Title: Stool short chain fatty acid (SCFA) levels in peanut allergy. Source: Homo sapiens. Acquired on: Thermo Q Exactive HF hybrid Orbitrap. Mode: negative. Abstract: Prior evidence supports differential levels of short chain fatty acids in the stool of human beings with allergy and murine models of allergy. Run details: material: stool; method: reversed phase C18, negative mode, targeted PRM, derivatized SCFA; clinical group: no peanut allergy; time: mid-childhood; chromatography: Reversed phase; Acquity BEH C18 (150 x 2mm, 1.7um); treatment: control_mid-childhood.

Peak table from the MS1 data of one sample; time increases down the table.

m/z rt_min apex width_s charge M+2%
313.1421 9.86 5.9e4 4 - -
315.1326 9.86 5.9e4 4 - -
229.0922 9.86 5.4e4 3 - -
340.1528 9.86 5.4e4 6 - -
180.0883 9.86 5.1e4 6 - -
274.1311 9.86 4.9e4 5 - -
268.1318 9.86 5.2e4 2 - -
360.1429 9.87 5.1e4 4 - -
229.0498 9.88 6.8e4 4 - -
334.1270 9.88 6.1e4 6 - -
344.1114 9.88 5.7e4 2 - -
252.0739 9.88 6.9e4 44 - -
231.0631 9.89 7.0e4 15 - -
334.1171 9.89 5.1e4 5 - -
341.1118 9.89 5.1e4 4 - -
259.1313 9.90 6.8e4 16 - -
243.0632 9.90 6.3e4 5 - -
161.0559 9.90 6.0e4 3 - -
205.9659 9.91 5.0e4 4 - -
248.9605 9.93 6.6e4 7 - -
216.0775 9.93 6.4e4 19 - -
269.0898 9.93 9.2e4 39 - -
163.0252 9.93 8.3e4 10 - -
281.0795 9.93 8.3e4 13 - -
381.1434 9.93 8.1e4 23 - -
202.0809 9.93 7.5e4 23 - -
279.1213 9.93 7.3e4 33 - -
177.0663 9.93 7.2e4 6 - -
185.0659 9.93 7.1e4 12 - -
319.1064 9.93 6.2e4 9 - -
360.1331 9.93 6.2e4 11 - -
302.1259 9.93 6.2e4 14 - -
244.1031 9.93 6.1e4 10 - -
349.1171 9.93 6.1e4 5 - -
242.1159 9.93 6.0e4 17 - -
315.1327 9.93 5.8e4 14 - -
372.1430 9.93 5.7e4 2 - -
172.0720 9.94 5.4e4 5 - -
251.0900 9.95 5.4e4 2 - -
341.1118 9.95 5.3e4 6 - -
246.0632 9.96 8.4e4 104 - -
254.0686 9.96 8.4e4 31 - -
356.1480 9.96 7.1e4 34 - -
344.1477 9.96 6.9e4 16 - -
200.0825 9.96 6.8e4 17 - -
344.1116 9.96 6.8e4 5 - -
156.0770 9.96 6.6e4 5 - -
268.1206 9.96 6.6e4 5 - -
308.1005 9.96 6.5e4 14 - -
332.1115 9.96 6.3e4 3 - -
255.1102 9.96 6.1e4 11 - -
281.0898 9.96 6.1e4 3 - -
268.1318 9.96 6.0e4 9 - -
249.0742 9.96 5.9e4 5 - -
323.1014 9.96 5.6e4 5 - -
326.1010 9.97 7.3e4 20 - -
184.0277 9.97 6.8e4 25 - -
332.1478 9.99 6.2e4 6 - -
364.1280 9.99 5.9e4 9 - -
221.0870 9.99 5.9e4 5 - -
299.1011 9.99 5.4e4 6 - -
166.0250 10.00 7.0e4 12 - -
229.0497 10.00 6.4e4 6 - -
160.0871 10.00 6.2e4 7 - -
151.0252 10.00 5.9e4 4 - -
187.0733 10.01 1.8e5 31 - -
345.1320 10.01 7.9e4 41 - -
282.0998 10.01 7.8e4 9 - -
347.1376 10.01 7.4e4 45 - -
328.1529 10.01 5.8e4 4 - -
270.0886 10.02 2.5e5 5 - -
360.1428 10.02 7.0e4 5 - -
229.0920 10.02 6.9e4 10 - -
165.0297 10.02 6.5e4 30 - -
301.1168 10.02 6.1e4 11 - -
334.1170 10.04 5.2e4 3 - -
290.1010 10.05 6.6e4 5 - -
248.9604 10.05 6.2e4 5 - -
380.1592 10.06 5.2e4 2 - -
341.1117 10.06 6.1e4 6 - -
354.1436 10.06 5.7e4 2 - -
161.0559 10.06 5.5e4 8 - -
187.0732 10.07 1.6e5 2 - -
156.0405 10.07 1.3e5 89 - -
358.1273 10.07 7.8e4 40 - -
189.0605 10.07 7.6e4 12 - -
364.1280 10.07 6.8e4 11 - -
242.1158 10.07 6.1e4 10 - -
218.0758 10.07 6.0e4 4 - -
201.0969 10.07 5.2e4 4 - -
304.1054 10.07 8.8e4 39 - -
161.0348 10.07 7.8e4 74 - -
324.1327 10.07 7.5e4 24 - -
282.0997 10.07 7.3e4 2 - -
172.0720 10.07 6.0e4 7 - -
177.0663 10.07 5.7e4 4 - -
263.0788 10.08 8.5e4 44 - -
372.1429 10.08 5.7e4 2 - -
352.1278 10.09 7.2e4 28 - -
323.1012 10.09 6.8e4 4 - -
319.1063 10.09 6.8e4 16 - -
174.0859 10.09 5.9e4 6 - -
226.9658 10.10 6.6e4 13 - -
174.0301 10.12 1.1e5 46 - -
266.0795 10.12 8.8e4 70 - -
163.0252 10.12 8.7e4 5 - -
254.0898 10.12 8.5e4 52 - -
322.1167 10.12 8.5e4 52 - -
259.0839 10.12 8.1e4 71 - -
311.1012 10.12 7.9e4 18 - -
231.0631 10.12 7.1e4 13 - -
317.1269 10.12 6.9e4 17 - -
290.1009 10.12 6.9e4 11 - -
185.0655 10.12 6.8e4 9 - -
299.1374 10.12 6.6e4 4 - -
170.0352 10.12 6.5e4 3 - -
199.0833 10.12 6.2e4 8 - -
153.0490 10.12 6.1e4 11 - -
370.1273 10.12 6.0e4 3 - -
396.1541 10.12 6.0e4 5 - -
189.0411 10.13 2.3e5 61 - -
187.0733 10.13 2.2e5 13 - -
264.0740 10.13 8.0e4 23 - -
318.1214 10.13 7.8e4 69 - -
251.0687 10.13 7.7e4 58 - -
300.1104 10.13 7.3e4 64 - -
281.0897 10.13 7.3e4 8 - -
245.0681 10.13 7.2e4 38 - -
392.1594 10.13 6.8e4 33 - -
344.1114 10.13 6.7e4 8 - -
216.0775 10.13 6.5e4 9 - -
360.1429 10.13 6.4e4 4 - -
360.1330 10.13 6.2e4 3 - -
244.1031 10.13 6.1e4 8 - -
334.1271 10.13 6.0e4 5 - -
263.1263 10.13 5.7e4 8 - -
340.1528 10.13 5.6e4 7 - -
159.0556 10.14 8.4e4 56 - -
329.1369 10.14 7.6e4 48 - -
349.1532 10.14 7.3e4 26 - -
159.0402 10.14 6.7e4 39 - -
307.1426 10.14 5.8e4 4 - -
380.1592 10.14 5.8e4 7 - -
154.0249 10.14 5.4e4 3 - -
297.1531 10.15 1.2e5 57 - -
229.0921 10.16 6.5e4 10 - -
164.9264 10.17 7.5e4 37 - -
227.0573 10.19 7.0e4 7 - -
203.1046 10.19 5.3e4 3 - -
174.0301 10.20 8.8e4 17 - -
363.1328 10.20 7.2e4 29 - -
311.1012 10.20 6.7e4 10 - -
301.1420 10.20 6.5e4 9 - -
167.0930 10.20 6.3e4 4 - -
201.0970 10.20 6.1e4 5 - -
352.1277 10.20 5.7e4 5 - -
215.0095 10.21 5.8e4 8 - -
332.1115 10.21 6.3e4 9 - -
281.0795 10.21 6.3e4 20 - -
308.1006 10.21 5.5e4 4 - -
275.0114 10.22 9.3e4 5 - -
248.9605 10.23 5.9e4 4 - -
190.0384 10.23 6.0e4 15 - -
326.1878 10.24 5.8e4 4 - -
210.0516 10.25 1.0e5 25 - -
165.0490 10.25 1.7e5 6 - -
159.0402 10.25 6.5e4 16 - -
177.0663 10.25 6.0e4 17 - -
229.0498 10.25 5.0e4 2 - -
264.9918 10.26 9.8e4 12 - -
226.9657 10.26 7.1e4 8 - -
284.1154 10.27 9.0e4 37 - -
334.1169 10.27 5.8e4 10 - -
184.0277 10.28 5.6e4 7 - -
360.1428 10.28 7.2e4 6 - -
198.0668 10.28 6.1e4 12 - -
230.0873 10.28 5.3e4 3 - -
221.0870 10.28 5.1e4 4 - -
185.0561 10.29 9.4e4 91 - -
244.1031 10.29 7.4e4 18 - -
180.0883 10.29 6.9e4 14 - -
315.1326 10.29 6.4e4 13 - -
242.1159 10.29 6.3e4 19 - -
380.1591 10.29 6.0e4 7 - -
302.1260 10.29 6.0e4 5 - -
382.1385 10.29 5.5e4 3 - -
165.0297 10.29 5.4e4 9 - -
358.1272 10.30 9.4e4 32 - -
326.1009 10.30 8.7e4 8 - -
378.1435 10.30 7.2e4 44 - -
200.0824 10.30 7.0e4 15 - -
156.0769 10.30 6.5e4 20 - -
285.1219 10.30 6.2e4 7 - -
216.0775 10.31 7.6e4 24 - -
268.1205 10.31 6.0e4 8 - -
160.9752 10.32 6.3e4 7 - -
188.0673 10.32 5.5e4 9 - -
301.1419 10.34 5.7e4 4 - -
356.1479 10.35 7.6e4 8 - -
344.1113 10.35 7.2e4 5 - -
